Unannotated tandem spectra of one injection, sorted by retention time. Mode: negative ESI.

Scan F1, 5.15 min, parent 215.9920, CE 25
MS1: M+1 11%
144.0071 [2]
215.9919 [100]

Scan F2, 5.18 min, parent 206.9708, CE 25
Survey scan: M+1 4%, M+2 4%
118.9913 [15]
121.0277 [2]
161.0435 [4]
162.9810 [100]
206.9709 [44]

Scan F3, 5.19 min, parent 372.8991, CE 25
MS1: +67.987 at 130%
161.9419 [6]
174.9542 [100]
237.0198 [5]
304.9120 [60]

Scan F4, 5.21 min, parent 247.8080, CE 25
110.1225 [4]
135.9110 [7]
162.0174 [9]
180.0311 [5]
211.2496 [4]
227.1555 [15]
247.8077 [100]

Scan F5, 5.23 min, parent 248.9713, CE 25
112.9838 [69]
136.9079 [3]
180.9105 [39]
198.9212 [3]
248.9714 [100]

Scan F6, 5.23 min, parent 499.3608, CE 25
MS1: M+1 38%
97.0634 [6]
125.0954 [85]
158.9773 [11]
164.9257 [7]
174.9536 [10]
187.0954 [49]
243.1222 [36]
255.2309 [100]
261.1324 [54]
294.8853 [39]
304.9096 [13]
362.8788 [6]
499.3615 [35]

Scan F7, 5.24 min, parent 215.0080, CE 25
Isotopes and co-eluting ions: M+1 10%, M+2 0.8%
214.9583 [1]
215.0078 [100]

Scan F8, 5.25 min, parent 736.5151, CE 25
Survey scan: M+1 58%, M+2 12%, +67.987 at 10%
112.9837 [2]
121.1401 [1]
168.0652 [1]
174.9540 [1]
202.8945 [1]
227.7779 [2]
736.5148 [100]

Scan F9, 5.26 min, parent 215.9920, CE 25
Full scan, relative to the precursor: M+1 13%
144.0073 [2]
215.9914 [100]

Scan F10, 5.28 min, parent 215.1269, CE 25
214.9585 [1]
215.0079 [100]
215.0466 [1]
215.0560 [1]
215.1260 [1]

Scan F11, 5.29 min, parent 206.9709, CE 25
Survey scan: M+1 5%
118.9912 [13]
121.0274 [3]
161.0435 [4]
162.9810 [100]
206.9709 [48]

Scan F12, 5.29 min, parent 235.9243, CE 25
78.7940 [8]
87.9235 [29]
103.9184 [100]
109.4668 [8]
123.9446 [20]
131.8412 [7]
134.4948 [8]
146.9369 [24]
168.0254 [99]
190.9269 [23]
193.2204 [8]
227.7207 [20]

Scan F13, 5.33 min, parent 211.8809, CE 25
126.9032 [100]
154.0602 [2]
211.8805 [21]

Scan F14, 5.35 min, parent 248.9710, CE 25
112.9838 [100]
136.9084 [2]
180.9104 [45]
198.9210 [2]
248.9713 [79]

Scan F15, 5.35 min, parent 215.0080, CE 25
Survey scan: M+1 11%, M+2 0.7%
214.9582 [1]
215.0078 [100]
215.0470 [1]
215.0560 [1]

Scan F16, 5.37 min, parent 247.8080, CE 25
115.0774 [3]
174.0827 [5]
180.0306 [3]
227.1927 [10]
247.8077 [100]

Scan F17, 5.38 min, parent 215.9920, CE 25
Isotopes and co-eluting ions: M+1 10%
144.0073 [2]
215.9919 [100]

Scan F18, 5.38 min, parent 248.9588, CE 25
112.9838 [100]
136.9082 [4]
180.9105 [48]
198.9209 [3]

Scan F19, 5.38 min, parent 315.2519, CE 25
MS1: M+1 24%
110.9183 [1]
112.9837 [3]
113.8711 [1]
134.9797 [1]
178.8966 [1]
178.9460 [2]
178.9548 [1]
246.8828 [2]
246.9430 [2]
287.2230 [1]
315.2516 [100]

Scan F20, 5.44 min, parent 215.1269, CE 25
214.9592 [1]
215.0078 [100]
215.0467 [1]
215.0569 [1]
215.1257 [1]

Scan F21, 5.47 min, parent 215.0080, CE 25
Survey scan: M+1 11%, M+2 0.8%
214.9586 [1]
215.0079 [100]
215.1250 [1]

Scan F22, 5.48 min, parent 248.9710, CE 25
112.9838 [100]
136.9080 [3]
180.9104 [43]
198.9206 [2]
248.9713 [99]

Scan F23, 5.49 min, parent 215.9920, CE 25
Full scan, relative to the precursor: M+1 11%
144.0072 [2]
215.9917 [100]

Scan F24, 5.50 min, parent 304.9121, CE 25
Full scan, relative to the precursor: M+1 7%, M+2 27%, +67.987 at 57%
146.9593 [18]
158.9766 [6]
174.9542 [100]
304.9121 [4]

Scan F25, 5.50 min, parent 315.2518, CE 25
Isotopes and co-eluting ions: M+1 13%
95.9073 [1]
110.0497 [1]
112.9839 [3]
168.0353 [2]
178.8965 [2]
178.9462 [2]
178.9549 [1]
246.8832 [2]
246.9426 [4]
274.2898 [1]
287.2206 [2]
291.8253 [1]
297.2411 [2]
315.2516 [100]

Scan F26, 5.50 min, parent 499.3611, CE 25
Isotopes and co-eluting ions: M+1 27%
85.8904 [9]
97.0639 [11]
125.0954 [88]
126.9034 [13]
158.9767 [29]
174.9541 [18]
187.0959 [57]
226.9627 [17]
243.1214 [43]
250.8957 [15]
255.2306 [100]
261.1323 [56]
294.8856 [64]
304.9122 [12]
362.8772 [12]
461.9883 [9]
499.3593 [45]

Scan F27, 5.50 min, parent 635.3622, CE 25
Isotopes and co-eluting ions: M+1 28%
97.0000 [8]
125.9636 [7]
126.9032 [100]
144.8959 [10]
168.0454 [11]
227.1570 [25]
294.8851 [11]
308.7806 [7]
462.8609 [8]
494.7974 [9]
540.4274 [9]

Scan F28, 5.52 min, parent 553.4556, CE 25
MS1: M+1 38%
98.0847 [26]
110.9650 [28]
170.1171 [100]
253.0957 [33]
273.7670 [31]
325.9581 [29]
336.3260 [50]

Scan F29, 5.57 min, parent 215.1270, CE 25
214.9588 [1]
215.0078 [100]
215.0467 [1]
215.0567 [1]
215.1259 [1]

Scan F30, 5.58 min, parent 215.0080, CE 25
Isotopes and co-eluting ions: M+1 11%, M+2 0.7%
214.9585 [1]
215.0079 [100]
215.1268 [1]

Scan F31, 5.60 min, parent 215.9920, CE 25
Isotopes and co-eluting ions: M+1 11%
144.0070 [2]
215.9917 [100]

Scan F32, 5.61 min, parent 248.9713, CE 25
112.9838 [75]
136.9082 [2]
180.9105 [29]
248.9714 [100]

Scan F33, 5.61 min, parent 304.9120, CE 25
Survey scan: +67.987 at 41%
146.9593 [18]
158.9765 [6]
174.9543 [100]
304.9121 [5]

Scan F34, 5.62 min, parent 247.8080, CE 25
99.9440 [3]
110.9341 [5]
162.0174 [3]
180.0321 [4]
197.2159 [3]
247.8078 [100]

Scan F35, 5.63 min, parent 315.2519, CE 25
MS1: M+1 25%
112.9837 [3]
178.8961 [2]
178.9449 [2]
178.9566 [2]
246.8828 [3]
246.9442 [3]
269.2080 [2]
287.2202 [2]
297.2439 [2]
315.2517 [100]

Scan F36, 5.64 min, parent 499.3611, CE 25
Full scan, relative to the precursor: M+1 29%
77.1017 [6]
97.0639 [9]
125.0953 [100]
158.9775 [15]
164.9254 [8]
174.9535 [19]
187.0951 [63]
226.9629 [22]
227.8279 [7]
243.1219 [47]
255.2315 [98]
261.1328 [64]
294.8857 [49]
304.9108 [14]
362.8772 [9]
499.3619 [58]

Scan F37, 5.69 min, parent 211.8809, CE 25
126.9032 [100]
211.8808 [20]

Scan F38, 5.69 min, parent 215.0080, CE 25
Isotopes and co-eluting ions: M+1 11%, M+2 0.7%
214.9587 [1]
215.0079 [100]

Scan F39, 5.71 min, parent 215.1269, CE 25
214.9589 [1]
215.0079 [100]
215.0467 [1]
215.0571 [1]
215.1258 [1]

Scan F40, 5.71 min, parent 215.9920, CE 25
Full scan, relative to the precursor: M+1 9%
144.0071 [2]
215.9918 [100]

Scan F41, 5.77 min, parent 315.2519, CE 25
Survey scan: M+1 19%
110.9239 [2]
112.9833 [4]
115.9457 [1]
178.8954 [2]
178.9467 [2]
190.8010 [1]
246.8839 [2]
246.9426 [3]
287.2202 [3]
293.2701 [1]
297.2395 [3]
313.2357 [2]
315.2513 [100]

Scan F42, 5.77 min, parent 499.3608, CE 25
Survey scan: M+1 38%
97.0639 [10]
125.0953 [97]
126.9030 [11]
158.9761 [21]
164.9252 [12]
174.9539 [15]
187.0954 [59]
226.9635 [18]
243.1221 [54]
255.2304 [100]
261.1319 [44]
294.8849 [58]
304.9110 [12]
499.3598 [46]

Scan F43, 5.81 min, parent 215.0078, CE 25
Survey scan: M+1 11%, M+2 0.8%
214.9583 [1]
215.0078 [100]
215.1258 [1]

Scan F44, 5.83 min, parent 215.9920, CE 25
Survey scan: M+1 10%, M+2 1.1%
144.0070 [2]
215.9914 [100]

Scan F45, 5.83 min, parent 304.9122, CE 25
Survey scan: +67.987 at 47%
130.9819 [3]
146.9592 [16]
158.9770 [5]
174.9541 [100]
304.9154 [3]

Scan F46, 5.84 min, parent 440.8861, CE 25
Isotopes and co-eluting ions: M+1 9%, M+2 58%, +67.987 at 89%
90.1015 [5]
124.1189 [4]
158.9766 [10]
174.9544 [73]
248.1651 [4]
304.9118 [100]
436.0421 [5]

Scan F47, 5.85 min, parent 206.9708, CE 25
118.9912 [16]
121.0277 [3]
138.9993 [3]
161.0435 [3]
162.9809 [100]
206.9708 [48]

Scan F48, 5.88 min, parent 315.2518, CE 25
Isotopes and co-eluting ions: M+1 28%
112.0006 [1]
112.9837 [4]
131.1570 [1]
147.0635 [1]
178.9453 [2]
178.9560 [2]
246.8841 [2]
246.9427 [4]
269.2108 [1]
287.2213 [2]
297.2414 [2]
315.2516 [100]

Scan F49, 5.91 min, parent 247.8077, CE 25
84.9625 [2]
99.0350 [3]
142.8808 [3]
191.2442 [3]
247.8076 [100]

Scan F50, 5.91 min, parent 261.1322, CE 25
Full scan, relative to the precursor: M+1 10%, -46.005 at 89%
116.9117 [3]
125.0951 [39]
126.9030 [14]
146.9214 [4]
187.0957 [100]
212.7837 [3]
214.9248 [11]
261.1333 [46]

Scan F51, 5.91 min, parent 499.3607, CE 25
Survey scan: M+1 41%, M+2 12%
88.0651 [6]
125.0955 [75]
136.0412 [7]
144.8861 [7]
158.9769 [19]
164.9247 [8]
174.9549 [13]
187.0955 [39]
226.9643 [16]
243.1212 [30]
250.8953 [14]
255.2310 [100]
261.1329 [47]
278.9114 [8]
294.8870 [36]
304.9122 [13]
357.0278 [7]
499.3641 [48]

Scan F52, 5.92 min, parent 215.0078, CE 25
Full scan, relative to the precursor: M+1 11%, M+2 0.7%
214.9690 [1]
215.0078 [100]
215.0468 [1]
215.0571 [1]
215.1256 [1]

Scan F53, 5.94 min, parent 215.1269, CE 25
214.9595 [1]
215.0079 [100]
215.0469 [1]
215.0571 [1]
215.1256 [1]

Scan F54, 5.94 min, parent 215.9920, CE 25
144.0072 [2]
215.9919 [100]

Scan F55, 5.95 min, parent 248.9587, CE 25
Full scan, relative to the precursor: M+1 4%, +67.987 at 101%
112.9838 [100]
136.9080 [2]
180.9104 [35]
198.9212 [3]

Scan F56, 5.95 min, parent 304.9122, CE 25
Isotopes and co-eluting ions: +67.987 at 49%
146.9592 [17]
158.9766 [3]
174.9542 [100]
304.9112 [3]

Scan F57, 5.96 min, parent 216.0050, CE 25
144.0071 [100]

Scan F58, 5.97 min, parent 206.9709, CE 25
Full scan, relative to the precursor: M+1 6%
118.9911 [16]
121.0277 [3]
161.0439 [4]
162.9809 [100]
206.9707 [46]

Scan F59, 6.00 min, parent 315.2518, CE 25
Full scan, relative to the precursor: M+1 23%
112.9837 [3]
140.1038 [1]
142.0802 [1]
178.8960 [2]
178.9466 [2]
178.9559 [2]
183.0856 [1]
235.9038 [1]
246.8824 [2]
246.9432 [3]
268.9003 [1]
287.2202 [2]
315.2516 [100]

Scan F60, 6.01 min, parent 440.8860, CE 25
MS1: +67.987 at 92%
158.9761 [12]
174.9545 [86]
200.7926 [6]
304.8521 [7]
304.9126 [100]
368.8109 [6]

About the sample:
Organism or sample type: Mus musculus
MS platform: Thermo Q Exactive Plus Orbitrap
Method: negative mode, reversed phase C18
Material: liver
Time: 16 weeks
Genotype: LBP overexpression knock-in (LBP KI/KI)
Treatment: normal diet
Project: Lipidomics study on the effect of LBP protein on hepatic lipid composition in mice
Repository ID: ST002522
